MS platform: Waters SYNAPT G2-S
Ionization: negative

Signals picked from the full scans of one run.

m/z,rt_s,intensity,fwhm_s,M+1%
245.011,130,1.8e6,4,7
252.086,130,5.7e4,6,11
443.165,130,5.1e4,5,-
165.054,130,4.5e4,6,9
305.068,130,4.2e4,4,12
203.001,130,1.9e4,4,6
281.112,130,1.5e4,4,-
513.012,130,1.3e4,4,-
121.065,130,9.1e3,4,-
528.984,130,5.9e3,3,-
387.164,131,1.1e5,5,15
261.006,131,4.1e4,6,10
375.129,131,7.8e3,6,-
633.183,131,7.1e3,3,23
266.993,131,6.1e3,6,-
339.110,131,5.3e3,6,-
308.097,132,1.7e5,5,9
158.081,132,4.8e4,5,-
215.001,132,3.0e4,5,3
403.195,132,2.0e4,4,20
261.087,132,1.9e4,5,-
246.991,132,1.9e4,11,11
463.086,132,1.6e4,6,17
230.102,132,1.1e4,4,-
341.086,132,7.8e3,5,-
188.092,132,5.8e3,5,-
242.995,134,1.7e4,8,10
193.034,134,5.6e3,5,-
204.980,135,4.8e4,7,6
446.992,135,1.1e4,5,21
125.023,135,5.1e3,8,-
212.001,136,1.3e6,7,7
178.050,137,8.1e5,4,7
134.060,137,1.6e5,4,6
269.113,137,3.6e4,6,-
364.138,137,3.2e4,3,-
319.138,137,2.2e4,3,16
399.164,137,1.3e4,5,21
210.076,137,1.2e4,3,-
132.044,137,1.1e4,7,9
222.079,137,1.0e4,4,-
250.071,137,8.5e3,3,-
287.124,137,7.8e3,4,-
188.985,138,2.9e5,9,5
429.081,138,2.1e5,4,18
253.049,138,1.0e5,4,12
230.996,138,9.0e4,11,8
242.012,138,4.5e4,4,10
109.028,138,3.6e4,9,6
642.090,138,3.4e4,4,-
405.195,138,2.6e4,3,17
287.022,138,2.1e4,4,-
175.024,138,1.9e4,9,-
162.055,138,1.1e4,6,14
617.200,138,1.0e4,3,-
151.039,138,7.4e3,15,10
415.159,138,6.3e3,4,21
295.129,139,2.8e5,3,12
508.138,139,7.2e3,5,-
273.090,139,5.4e3,5,-
401.180,140,4.5e4,4,22
459.091,140,3.2e4,3,-
283.060,140,1.3e4,3,-
708.127,141,3.8e4,3,-
387.164,141,3.2e4,4,19
129.055,141,1.1e4,4,-
348.086,142,2.3e5,3,11
495.117,142,2.0e4,5,-
447.154,142,1.0e4,4,24
522.112,142,9.4e3,4,-
314.098,142,7.0e3,6,-
371.133,143,7.3e4,4,-
222.025,143,5.9e4,4,-
213.076,143,8.7e3,5,-
404.192,145,3.5e5,4,16
617.201,145,1.6e4,4,-
403.196,145,1.2e4,8,-
236.058,145,5.8e3,7,-
483.095,145,5.7e3,7,17
180.066,146,1.4e4,3,-
301.139,146,8.5e3,6,-
347.134,146,8.3e3,6,14
415.159,146,7.9e3,5,24
250.071,147,6.1e4,4,12
132.029,147,1.3e4,4,-
295.129,148,1.3e4,4,17
299.076,149,5.1e4,4,12
293.015,149,2.4e4,4,11
336.072,149,7.4e3,4,-
243.123,149,5.4e3,4,-
193.034,150,8.5e3,6,10
113.024,150,7.8e3,5,5
405.211,150,6.1e3,5,-
240.123,150,5.1e3,4,-
217.107,150,5.0e3,6,12
431.097,151,2.9e5,4,17
863.203,151,5.0e4,4,37
172.097,151,3.4e4,3,-
435.140,151,2.8e4,4,-
255.065,151,2.0e4,4,-
130.087,151,1.5e4,3,-
175.024,151,1.5e4,5,9
190.050,151,1.2e4,4,-
146.060,151,1.2e4,4,-
222.076,151,6.8e3,4,-
131.071,151,6.7e3,3,-
239.091,151,6.5e3,10,-
885.184,151,5.9e3,4,-
121.029,151,5.4e3,5,-
192.066,152,8.8e4,4,9
225.112,152,1.3e4,4,13
275.022,152,8.1e3,10,10
471.161,152,7.8e3,4,-
239.997,152,6.9e3,9,10
201.112,152,6.9e3,4,-
535.181,152,6.9e3,3,-
337.038,152,6.8e3,15,-
307.139,153,5.6e4,5,12
253.034,153,2.4e4,5,11
293.062,153,2.1e4,5,13
319.139,153,1.7e4,5,15
416.192,153,1.6e4,5,19
403.196,153,1.3e4,5,-
130.998,153,1.0e4,5,-
103.003,153,6.8e3,5,-
218.996,154,2.1e4,10,9
401.181,154,1.6e4,8,19
174.022,154,1.6e4,4,-
418.208,157,5.0e4,3,-
429.082,158,3.0e4,4,19
252.051,158,7.2e3,3,-
172.991,159,6.7e4,13,6
273.007,159,2.0e4,14,13
163.040,159,1.6e4,4,9
399.165,159,1.1e4,4,17
119.050,159,1.0e4,4,10
193.050,159,5.4e3,14,11
172.097,160,1.5e5,4,7
130.087,160,8.7e4,4,-
295.129,160,3.0e4,3,14
159.066,160,2.3e4,4,-
228.124,160,1.2e4,3,-
363.129,160,1.1e4,4,16
115.076,160,7.3e3,4,-
405.212,160,6.8e3,4,24
397.150,160,6.0e3,4,-
214.108,161,1.7e4,5,9
416.192,161,1.1e4,8,29
347.134,161,1.0e4,5,-
242.996,161,7.1e3,15,11
241.107,161,5.5e3,4,11
215.092,161,5.2e3,4,-
189.076,162,3.2e4,4,-
227.128,162,6.2e3,4,-
129.055,162,5.5e3,4,-
283.082,163,4.7e4,3,-
360.147,163,1.1e4,3,22
113.024,163,7.0e3,6,-
371.134,163,6.8e3,4,-
254.049,164,1.0e4,5,12
258.991,164,7.6e3,16,15
306.137,164,5.2e3,5,-
359.134,164,5.1e3,7,-
182.082,165,3.9e5,4,7
173.081,165,9.1e3,5,-
194.045,167,2.0e5,4,7
150.055,167,1.4e5,4,7
433.113,167,4.6e4,4,20
479.119,167,5.8e3,4,-
231.077,168,1.5e5,5,-
347.134,168,2.1e4,5,21
380.062,168,1.0e4,16,17
376.143,168,5.8e3,6,26
156.045,168,5.3e3,3,-
399.166,169,1.4e4,4,21
535.181,169,5.4e3,5,23
431.098,170,2.6e5,4,18
635.198,170,1.7e4,4,31
374.135,170,1.7e4,4,19
453.080,170,1.3e4,4,19
170.082,170,1.2e4,4,-
242.012,170,7.2e3,10,10
380.174,170,6.1e3,5,22
488.155,170,5.4e3,4,19
203.001,171,1.1e5,15,7
165.055,171,2.1e4,4,9
375.166,171,1.5e4,4,6
123.045,171,9.1e3,19,12
293.015,171,5.7e3,8,13
297.097,172,1.6e4,3,16
345.155,172,9.8e3,5,17
549.161,172,5.9e3,4,-
401.181,173,2.9e4,5,17
171.102,173,5.8e3,13,-
184.098,174,1.2e6,3,8
242.139,174,5.4e4,4,11
303.181,174,3.7e4,4,15
172.098,174,3.2e4,4,-
403.197,174,2.9e4,4,16
140.107,174,2.0e4,5,-
319.139,174,6.2e3,4,-
212.002,175,2.1e5,15,7
245.012,175,1.2e5,16,9
430.208,175,3.6e4,4,-
445.077,176,1.9e5,5,17
269.045,176,9.2e4,5,14
891.163,176,7.0e4,4,39
175.024,176,1.4e4,5,7
658.087,176,1.3e4,6,30
194.082,176,7.3e3,4,-
113.024,176,5.4e3,6,-
165.055,178,4.1e4,5,9
147.045,178,1.7e4,5,-
240.124,178,1.2e4,4,12
253.050,178,6.0e3,5,-
475.088,178,5.1e3,4,-
361.150,179,1.1e4,5,22
228.124,179,6.0e3,7,-
217.108,180,6.8e4,4,10
345.155,180,1.6e4,4,18
219.123,183,2.1e4,4,10
595.167,183,1.0e4,4,31
447.093,184,2.3e5,4,17
349.150,184,1.5e5,4,13
895.193,184,3.2e4,4,-
271.061,184,3.0e4,4,18
175.024,184,1.1e4,4,-
320.117,184,8.7e3,8,14
797.250,184,8.7e3,4,-
228.124,184,8.0e3,4,12
660.103,184,7.4e3,4,30
128.107,184,7.3e3,4,-
371.132,184,5.3e3,5,18
172.097,185,2.7e5,4,6
367.185,185,9.1e3,4,20
199.097,185,5.3e3,4,14
222.077,186,8.8e3,12,14
308.077,186,8.2e3,5,15
201.113,189,1.2e4,5,9
278.106,189,6.4e3,5,-
183.102,189,5.7e3,5,-
591.172,190,5.5e3,5,-
347.134,191,1.7e4,5,17
175.097,191,1.4e4,4,-
204.066,192,7.2e4,4,11
361.150,192,2.1e4,4,15
244.118,192,1.1e4,4,11
158.061,192,5.4e3,4,-
281.114,193,1.1e5,4,11
237.124,193,1.0e4,4,-
477.176,194,2.3e4,3,26
242.139,194,1.6e4,5,14
383.171,195,3.3e4,4,18
345.119,195,1.2e4,4,25
303.108,196,1.2e4,4,17
385.186,196,9.4e3,5,25
433.114,196,6.7e3,6,18
175.024,196,5.3e3,5,10
443.062,197,6.0e3,6,21
445.078,198,1.4e4,7,17
265.119,200,2.6e4,5,-
322.096,200,5.1e3,4,-
477.177,201,1.4e5,5,20
361.150,201,2.1e4,6,16
121.029,201,1.9e4,5,7
237.040,201,6.0e3,5,-
206.082,202,4.5e5,4,8
162.092,202,1.4e4,5,-
385.187,203,1.9e4,4,18
295.082,203,1.5e4,4,13
435.154,203,1.4e4,3,-
399.166,204,1.3e4,4,18
433.207,204,8.4e3,4,22
405.213,205,6.7e3,5,19
347.171,205,6.5e3,6,16
325.140,208,6.3e4,5,13
449.109,208,2.4e4,6,21
266.139,208,1.1e4,5,-
713.350,208,5.1e3,5,-
387.202,209,5.3e5,7,16
775.412,209,7.3e4,5,36
837.319,209,1.0e4,4,-
797.394,209,1.0e4,7,43
273.076,209,9.0e3,5,17
201.113,211,7.1e3,7,13
363.165,211,6.7e3,6,17
447.092,213,2.8e4,5,21
277.128,213,9.3e3,6,17
242.139,214,5.9e3,4,-
385.185,215,7.8e3,4,20
593.187,215,6.7e3,5,28
144.045,216,4.9e4,5,9
325.091,216,1.3e4,4,17
306.137,217,1.1e4,4,14
377.144,217,8.9e3,5,16
383.170,217,6.2e3,4,22
245.092,218,2.3e4,4,13
210.076,218,5.1e3,4,-
216.123,219,2.9e4,5,11
277.128,219,1.7e4,5,13
116.034,219,9.5e3,5,-
417.118,222,3.9e5,5,17
835.244,222,8.2e4,4,39
857.225,222,1.2e4,5,45
439.100,222,6.0e3,6,24
218.996,223,6.1e3,29,8
245.012,224,1.2e4,12,10
289.165,224,7.9e3,4,17
204.066,225,8.4e5,4,9
160.076,225,3.1e5,4,8
431.122,225,3.7e4,4,22
103.055,225,2.4e4,4,6
130.065,225,2.2e4,4,9
132.081,225,1.6e4,4,9
652.160,225,1.0e4,4,30
117.070,225,9.5e3,4,10
355.103,225,8.6e3,4,-
187.006,225,6.7e3,22,10
447.093,226,2.6e4,4,22
389.217,226,2.2e4,4,18
295.129,227,3.2e4,4,14
644.173,227,6.9e3,4,-
417.118,229,1.0e6,6,18
835.244,229,2.9e5,6,40
1044.307,229,1.6e4,4,115
175.024,229,9.3e3,7,6
113.024,229,5.8e3,7,7
857.226,230,3.0e4,6,39
439.100,231,5.1e3,8,19
433.113,233,1.6e4,6,23
321.155,233,5.8e3,5,14
254.139,234,3.7e4,6,13
383.170,234,1.5e4,5,17
203.001,235,2.4e4,25,-
285.181,235,5.7e3,4,-
187.097,242,1.2e5,6,7
125.096,242,1.7e4,6,7
209.078,242,1.5e4,6,11
447.128,242,5.2e3,5,22
170.082,244,5.8e3,5,-
237.124,245,4.3e4,5,11
341.124,245,1.9e4,5,17
203.128,245,1.1e4,5,9
195.113,245,8.0e3,5,-
485.166,246,1.0e4,4,26
263.128,251,5.6e3,4,15
387.165,252,9.0e3,6,19
214.108,252,6.9e3,5,13
489.140,252,6.9e3,6,24
361.186,255,7.7e3,6,14
194.082,256,5.0e3,5,-
269.045,257,8.2e3,6,17
268.064,258,1.3e4,25,-
385.186,259,2.4e5,5,16
771.379,259,1.2e4,4,43
793.361,259,5.0e3,3,42
345.118,261,7.0e3,5,19
270.134,262,9.6e3,5,16
189.112,263,1.7e4,6,10
203.128,268,5.5e3,6,-
279.134,270,1.8e4,5,15
269.139,270,6.5e3,4,18
447.129,271,7.2e3,5,25
336.142,271,5.7e3,5,17
268.155,272,4.7e5,4,11
537.318,272,5.0e4,4,28
559.300,272,1.9e4,4,27
477.258,274,5.1e3,5,-
186.113,275,1.3e5,5,8
395.216,275,1.2e4,4,-
435.223,275,5.2e3,5,21
267.160,280,9.1e3,4,-
263.128,280,7.5e3,5,-
261.113,282,1.4e4,4,14
225.076,282,9.1e3,5,11
361.150,283,6.7e3,4,16
387.202,283,5.8e3,4,21
264.073,291,8.4e3,5,13
373.186,292,1.7e5,5,15
747.381,292,1.8e4,4,33
769.362,292,8.8e3,4,35
441.174,292,8.7e3,6,23
263.128,295,8.5e3,5,15
323.117,299,3.1e4,6,12
155.107,299,1.3e4,6,10
387.202,299,8.1e3,6,19
259.097,301,1.6e4,6,23
387.166,302,1.1e4,5,16
266.139,307,6.5e3,6,16
383.171,311,3.5e4,7,19
203.128,311,8.3e3,6,12
452.195,312,6.3e3,5,22
349.002,319,9.4e3,29,19
186.113,321,1.3e4,6,10
203.129,323,1.8e4,4,8
449.109,325,4.9e4,6,20
273.076,325,8.7e3,6,16
471.091,325,5.1e3,6,24
253.050,326,1.6e5,5,12
155.107,327,1.6e4,5,10
